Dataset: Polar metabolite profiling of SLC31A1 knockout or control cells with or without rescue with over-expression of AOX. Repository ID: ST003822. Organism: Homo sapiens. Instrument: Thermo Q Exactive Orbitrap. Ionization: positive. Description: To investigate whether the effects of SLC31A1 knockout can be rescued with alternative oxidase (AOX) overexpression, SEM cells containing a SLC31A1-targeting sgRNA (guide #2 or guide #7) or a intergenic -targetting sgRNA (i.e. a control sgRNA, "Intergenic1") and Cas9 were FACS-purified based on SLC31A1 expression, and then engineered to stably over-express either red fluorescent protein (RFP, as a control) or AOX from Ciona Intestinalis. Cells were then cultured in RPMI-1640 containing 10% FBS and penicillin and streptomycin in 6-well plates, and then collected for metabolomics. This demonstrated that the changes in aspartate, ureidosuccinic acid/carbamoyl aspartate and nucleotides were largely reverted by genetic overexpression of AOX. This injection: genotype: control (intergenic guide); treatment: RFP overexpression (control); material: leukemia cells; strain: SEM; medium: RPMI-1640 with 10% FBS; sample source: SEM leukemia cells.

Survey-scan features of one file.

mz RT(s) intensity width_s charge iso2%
396.847 1098 2.2e6 13 1 6
462.820 1098 1.3e6 13 1 9
418.855 1098 8.1e5 13 - -
502.813 1098 7.4e5 13 1 -
440.837 1098 5.9e5 13 - -
568.782 1098 5.8e5 12 - -
502.838 1098 4.8e5 12 - -
480.856 1098 4.6e5 16 - -
564.837 1098 4.2e5 10 - -
670.801 1098 4.0e5 12 - -
524.821 1098 3.7e5 13 - -
542.858 1099 4.2e5 15 1 -
228.910 1099 4.1e5 24 - -
396.873 1099 3.8e5 15 - -
250.892 1101 9.0e6 18 1 7
290.884 1101 6.7e6 16 1 7
334.873 1101 1.2e6 16 1 -
144.927 1102 3.6e7 17 1 6
184.920 1102 4.4e6 24 1 6
224.913 1102 8.7e5 20 - -
312.892 1102 6.8e5 20 - -
94.930 1102 6.0e5 6 - -
268.902 1102 5.9e5 21 - -
478.793 1102 5.9e5 21 - -
412.821 1104 8.7e5 23 1 17
266.866 1107 3.9e6 21 1 15
78.956 1107 3.0e6 29 - -
306.858 1107 2.4e6 23 1 14
372.829 1107 1.3e6 23 1 16
350.847 1108 5.2e5 23 - -
160.901 1110 1.5e7 21 1 14
200.894 1110 1.9e6 21 - -
94.930 1110 1.4e6 18 - -
322.831 1110 8.9e5 18 - -
388.803 1110 5.4e5 20 - -
428.795 1110 4.0e5 21 - -
176.875 1111 2.1e6 17 1 21
282.839 1111 1.3e6 18 - -
216.868 1111 4.1e5 15 - -
74.096 1122 4.2e5 105 - -
146.165 1155 3.8e5 167 - -
160.902 1169 7.0e5 20 - -
160.902 1175 6.9e5 17 - -
212.095 1198 5.4e5 101 1 -
